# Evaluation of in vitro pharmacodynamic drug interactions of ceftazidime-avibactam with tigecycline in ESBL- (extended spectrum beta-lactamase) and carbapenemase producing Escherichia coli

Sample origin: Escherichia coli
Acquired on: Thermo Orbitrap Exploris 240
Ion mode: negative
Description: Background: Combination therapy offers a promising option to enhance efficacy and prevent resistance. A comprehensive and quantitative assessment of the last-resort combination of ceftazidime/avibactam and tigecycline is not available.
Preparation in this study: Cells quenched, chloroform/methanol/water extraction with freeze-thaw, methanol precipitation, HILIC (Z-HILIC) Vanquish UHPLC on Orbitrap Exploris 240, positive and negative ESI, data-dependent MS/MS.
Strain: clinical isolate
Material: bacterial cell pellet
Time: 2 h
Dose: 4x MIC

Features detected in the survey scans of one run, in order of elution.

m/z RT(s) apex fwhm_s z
297.171 84 2.7e5 4 -
356.172 84 2.7e5 3 -
163.040 84 2.5e5 6 -
369.302 84 1.7e5 4 -
331.150 84 1.7e5 4 -
295.137 84 1.4e5 7 -
221.155 84 1.7e6 4 -
241.145 84 9.0e5 4 -
84.616 84 4.2e5 4 -
673.963 84 2.7e5 7 -
713.494 84 2.3e5 4 -
267.197 84 2.2e5 6 -
127.077 84 1.5e5 5 -
568.364 84 9.4e4 4 -
201.113 85 1.6e6 3 -
133.052 85 8.5e5 11 -
91.030 85 5.9e5 4 -
199.134 85 5.1e5 12 -
124.052 85 4.8e5 3 -
121.052 85 4.1e5 7 -
68.014 85 3.7e5 8 -
801.565 85 3.1e5 8 -
82.041 85 2.8e5 6 -
745.558 85 2.2e5 11 -
107.036 86 2.2e6 3 -
82.834 86 2.1e6 2 -
81.501 86 1.8e6 4 -
80.055 86 1.6e6 4 -
145.052 86 9.9e5 4 -
79.943 86 8.6e5 6 -
131.036 86 7.5e5 3 -
92.025 86 6.9e5 3 -
118.041 86 5.6e5 3 -
130.041 86 4.7e5 3 -
147.068 86 3.8e5 6 -
186.881 86 3.8e5 6 -
120.057 86 3.4e5 9 -
257.212 86 2.0e5 6 -
153.092 86 1.5e5 7 -
87.009 86 1.1e5 12 -
771.518 86 1.3e6 7 1
191.108 86 9.1e5 4 -
281.176 86 8.1e5 4 -
117.929 86 2.6e5 15 -
85.949 87 2.3e6 6 -
236.096 87 9.0e5 4 -
86.061 87 8.0e5 7 -
243.197 87 7.2e5 5 -
312.172 87 5.3e5 18 -
719.755 87 3.6e5 7 -
229.181 87 2.5e5 9 -
769.503 87 2.3e5 5 -
186.377 87 2.0e5 3 -
187.131 87 1.8e5 6 -
743.486 87 1.0e6 8 1
265.148 87 9.5e5 17 -
84.616 87 7.9e5 6 -
748.556 87 6.6e5 6 -
186.882 87 5.4e5 4 -
747.243 87 5.1e5 7 3
84.727 87 2.6e5 8 -
684.459 87 2.4e5 19 -
773.244 87 1.6e5 4 -
81.613 88 1.1e6 6 -
80.168 88 5.7e5 6 -
84.392 88 4.3e5 6 -
719.741 88 3.6e5 6 -
80.279 88 2.3e5 6 -
733.772 88 2.0e5 7 -
79.720 88 1.9e5 7 -
790.564 88 1.8e5 7 -
397.227 88 1.8e5 7 -
155.108 89 7.8e5 5 -
255.124 89 7.8e5 6 -
83.281 89 6.1e5 7 -
80.167 89 4.5e5 6 -
179.874 89 4.5e5 7 -
719.222 89 4.2e5 7 1
277.145 89 3.2e5 7 -
689.440 89 3.1e5 5 -
748.242 89 2.8e5 7 -
180.124 89 2.6e5 4 -
78.610 89 2.5e5 7 -
757.503 89 2.0e5 5 -
679.455 89 2.3e6 6 1
77.053 89 1.0e6 5 -
107.036 89 1.0e6 6 -
198.079 89 4.1e5 8 -
76.829 89 3.3e5 5 -
715.456 89 3.1e5 5 -
677.439 89 2.5e5 5 -
78.386 89 2.5e5 5 -
733.230 89 2.4e5 7 -
81.277 89 2.0e5 4 -
720.753 89 1.8e5 3 -
761.496 90 7.2e5 4 -
270.208 90 5.6e5 4 -
93.963 90 5.1e5 4 -
826.534 90 4.5e5 6 -
747.804 90 4.1e5 9 1
77.165 90 3.6e5 6 -
341.179 90 3.3e5 4 -
94.074 90 2.7e5 3 -
273.134 90 2.1e5 6 -
201.000 91 7.7e5 2 -
663.424 91 5.5e5 5 1
250.145 91 2.6e5 19 -
685.481 91 1.4e6 2 -
215.165 91 5.1e5 7 -
384.313 91 2.4e5 31 -
370.297 91 1.9e5 5 -
643.434 92 2.3e6 3 1
269.140 92 2.2e6 3 -
619.434 92 2.1e6 2 -
185.118 92 2.0e6 4 -
617.418 92 1.9e6 2 -
735.481 92 1.7e6 3 1
641.470 92 1.5e6 2 1
647.465 92 1.2e6 2 -
631.434 92 1.0e6 2 -
657.450 92 9.2e5 3 1
141.092 92 8.6e5 3 -
709.533 92 8.4e5 4 1
789.528 92 6.8e5 4 1
687.497 92 5.4e5 3 -
762.500 92 3.9e5 4 -
327.164 92 3.8e5 2 -
356.281 92 2.4e5 32 -
409.191 92 1.6e5 3 -
256.156 92 1.3e5 4 -
76.500 92 1.3e6 2 -
213.090 92 8.0e5 5 -
112.986 92 7.1e5 2 -
172.063 92 7.0e5 5 -
157.052 92 7.0e5 5 -
186.079 92 6.6e5 5 -
672.454 92 6.2e5 3 2
237.090 92 4.5e5 4 -
235.098 92 4.1e5 3 -
756.554 92 4.1e5 5 1
159.068 92 3.0e5 11 -
205.073 92 2.6e5 21 -
712.491 92 2.6e5 3 -
327.181 92 1.8e5 2 -
113.061 92 1.1e5 4 -
700.491 93 2.0e6 3 1
730.539 93 1.9e6 6 1
311.187 93 1.5e6 2 -
459.206 93 1.4e6 2 -
129.056 93 1.4e6 2 -
523.304 93 1.4e6 2 -
163.040 93 1.1e6 4 -
379.217 93 1.0e6 2 -
699.478 93 9.5e5 2 2
201.150 93 8.8e5 3 -
700.987 93 6.9e5 2 2
116.935 93 6.9e5 2 -
685.463 93 5.8e5 12 -
200.093 93 5.7e5 4 -
229.145 93 5.6e5 4 -
215.129 93 5.4e5 2 -
713.494 93 4.4e5 2 2
197.118 93 3.4e5 3 -
257.140 93 3.4e5 5 -
187.098 93 3.2e5 4 -
243.160 93 3.0e5 2 -
79.391 93 2.6e5 5 -
287.223 93 2.5e5 3 -
196.972 93 2.5e5 3 -
391.180 93 2.4e5 2 -
283.155 93 2.2e5 3 -
660.955 93 2.2e5 3 -
745.558 93 2.1e5 4 -
237.113 93 1.6e5 4 -
285.171 93 1.5e5 2 -
267.091 93 1.4e5 2 -
163.077 94 2.3e6 2 -
60.017 94 2.3e6 4 -
183.103 94 2.1e6 2 1
187.134 94 2.1e6 2 1
676.492 94 2.0e6 4 1
213.113 94 1.4e6 2 -
205.087 94 1.4e6 2 -
125.036 94 1.3e6 2 -
227.129 94 1.2e6 3 1
127.077 94 1.2e6 2 -
634.445 94 1.1e6 4 1
169.087 94 9.2e5 2 -
203.869 94 8.8e5 2 -
675.482 94 8.5e5 5 -
85.030 94 8.1e5 2 -
125.899 94 7.1e5 4 -
205.867 94 7.1e5 2 -
147.947 94 7.0e5 2 -
191.071 94 6.8e5 2 -
259.109 94 6.0e5 2 -
79.615 94 5.8e5 6 -
78.057 94 5.6e5 5 -
266.074 94 5.5e5 2 -
187.076 94 4.7e5 4 -
149.945 94 4.6e5 2 -
353.198 94 3.9e5 4 -
169.098 94 3.9e5 2 -
76.611 94 3.5e5 4 -
632.429 94 3.4e5 4 -
245.139 94 3.3e5 4 -
225.150 94 3.3e5 3 -
371.244 94 2.9e5 2 -
329.234 94 2.8e5 2 -
185.082 94 2.8e5 2 -
243.124 94 2.8e5 3 -
73.609 94 2.5e5 4 -
285.207 94 2.5e5 3 -
520.305 94 2.3e5 4 -
215.093 94 2.2e5 2 -
508.303 94 2.0e5 3 -
492.274 94 1.8e5 3 -
299.223 94 1.8e5 3 -
658.444 94 1.7e5 2 -
343.213 94 1.5e5 2 -
204.124 94 1.4e5 2 -
312.731 94 1.8e6 3 -
216.830 94 1.6e6 3 -
125.900 94 7.6e5 3 -
227.794 94 7.1e5 2 -
492.310 94 5.7e5 4 1
704.487 94 3.0e5 3 1
649.464 94 2.0e5 3 -
132.868 95 1.0e6 5 -
434.760 95 2.9e5 4 -
476.278 95 1.4e5 3 -
233.093 95 1.3e5 3 -
438.263 96 3.7e5 8 -
214.145 96 3.7e5 6 -
424.247 96 1.2e6 8 1
440.350 96 8.4e4 4 -
651.520 96 7.8e4 18 -
606.414 96 7.0e4 4 -
136.991 96 6.1e4 7 -
87.045 97 3.7e5 16 -
213.090 97 2.2e5 2 -
225.089 97 2.1e5 3 -
158.127 97 2.1e5 54 -
186.079 97 2.0e5 3 -
157.052 97 1.9e5 5 -
401.291 97 1.6e5 27 -
434.267 97 1.6e5 33 -
204.935 97 1.5e5 3 -
172.063 97 1.5e5 4 -
163.063 97 1.3e5 4 -
422.232 97 1.3e5 6 -
210.079 97 9.8e4 3 -
319.130 97 9.8e4 3 -
196.994 97 6.4e4 16 -
239.060 97 5.9e4 17 -
340.331 97 5.1e4 19 -
654.539 97 4.9e4 23 -
249.136 97 1.1e6 4 1
599.529 97 1.2e5 10 -
571.497 97 7.9e4 11 -
385.316 97 6.8e4 26 -
455.287 97 5.7e4 6 -
776.552 97 4.9e4 7 -
203.940 97 4.8e4 3 -
106.041 98 2.2e6 3 -
157.087 98 8.2e5 9 -
109.041 98 2.2e5 4 -
412.319 98 2.1e5 6 1
124.052 98 1.8e5 3 -
129.019 98 1.7e5 8 -
120.057 98 1.1e5 5 -
132.057 98 1.1e5 9 -
196.071 98 1.0e5 5 -
352.297 98 9.3e4 4 -
625.505 99 1.4e5 29 -
166.055 99 8.0e4 9 -
788.551 99 4.6e4 7 -
601.525 99 4.5e4 12 -
163.040 99 7.1e5 4 1
374.245 99 2.2e5 25 -
91.055 99 1.7e5 4 -
390.295 99 1.4e5 24 -
416.311 99 1.3e5 27 -
679.461 99 8.6e4 10 -
129.056 100 1.6e6 3 1
136.017 100 1.2e5 6 -
133.992 100 1.2e5 6 -
639.520 100 6.3e4 22 -
93.035 101 1.2e6 5 1
721.500 101 2.4e5 3 -
247.059 101 2.1e5 4 -
371.117 101 1.2e5 4 -
653.536 101 1.2e5 23 -
233.155 101 9.8e4 91 -
263.033 101 8.6e4 5 -
261.044 101 5.7e4 4 -
61.018 101 2.2e6 4 -
255.172 101 8.7e4 8 -
121.066 101 7.8e4 5 -
297.280 101 7.8e4 54 -
679.965 101 7.1e4 10 -
96.009 101 6.4e4 16 -
600.532 101 5.7e4 11 -
131.035 101 4.9e4 17 -
136.863 102 1.3e5 4 -
626.508 102 8.3e4 12 -
745.557 102 6.7e4 11 -
61.988 102 2.1e6 11 -
112.017 102 2.5e5 3 -
111.004 102 2.2e5 3 -
111.022 102 2.0e5 3 -
193.023 102 6.1e4 3 -
177.078 102 5.3e4 10 -
200.129 102 4.9e4 10 -
155.072 102 4.9e4 21 -
149.061 103 5.4e5 5 1
775.545 103 9.1e4 6 -
402.295 103 5.3e4 16 -
667.461 103 4.5e4 5 -
199.098 104 3.5e5 8 1
180.034 104 1.1e5 4 -
396.216 104 9.0e4 11 -
148.063 104 5.3e4 6 -
137.036 104 5.1e4 9 -
183.139 104 4.8e4 39 -
163.084 104 7.0e4 5 -
184.106 104 6.3e4 6 -
285.146 105 1.7e5 6 -
303.139 105 9.5e4 5 -
461.255 105 4.8e4 12 -
721.496 106 1.9e5 17 -
311.187 106 1.3e5 11 -
172.958 106 9.9e4 11 -
76.611 106 8.9e4 17 -
175.063 106 8.2e4 6 -
237.090 106 6.3e4 7 -
186.079 106 1.7e5 3 -
198.079 106 1.2e5 9 -
163.063 106 1.0e5 5 -
159.068 106 9.9e4 2 -
210.079 106 8.1e4 2 -
173.083 106 6.6e4 3 -
200.094 106 6.0e4 5 -
212.094 106 5.9e4 7 -
190.074 106 5.1e4 8 -
162.067 106 4.8e4 5 -
690.506 107 6.7e5 19 -
211.098 107 4.0e5 6 -
358.297 107 2.8e5 164 -
163.077 107 1.5e5 5 -
194.974 107 6.7e4 6 -
201.113 107 1.7e5 19 -
167.108 107 1.7e5 6 -
145.087 107 1.5e5 13 -
315.095 107 8.0e4 5 -
173.021 107 6.3e4 4 -
203.129 107 4.9e4 4 -
255.242 107 4.7e4 9 -
74.025 107 4.6e4 15 -
186.114 108 1.7e5 15 -
596.545 108 1.6e5 94 -
130.041 108 5.5e4 11 -
61.018 109 2.2e6 4 -
86.000 109 8.3e4 43 -
688.453 109 6.5e4 12 -
173.118 109 7.3e5 15 -
233.105 109 1.5e5 4 -
272.170 109 7.1e4 9 -
213.150 109 4.5e4 39 -
106.041 110 1.4e6 4 -
229.145 110 5.4e4 13 -
65.015 111 1.8e6 2 -
83.025 111 1.1e6 4 -
92.025 111 1.8e5 2 -
109.041 111 1.7e5 7 -
124.052 111 1.4e5 4 -
131.036 111 1.4e5 4 -
107.036 111 1.3e5 5 -
65.999 111 1.1e5 3 -
67.030 111 1.1e5 4 -
133.052 111 9.7e4 5 -
118.041 111 8.1e4 6 -
122.036 111 7.4e4 6 -
69.010 111 7.1e4 2 -
97.041 111 6.6e4 3 -
99.020 111 5.9e4 7 -
134.036 111 5.7e4 4 -
688.531 111 5.7e4 4 -
357.285 111 5.2e4 22 -
136.052 111 4.9e4 4 -
334.162 111 1.1e5 7 -
307.143 111 6.1e4 9 -
171.012 111 5.9e4 5 -
98.025 111 5.9e4 62 -
277.156 111 5.3e4 9 -
271.166 112 5.2e5 8 -
136.863 112 2.1e5 4 -
267.092 112 7.8e4 6 -
285.207 112 7.7e4 13 -
61.988 113 1.6e6 4 -
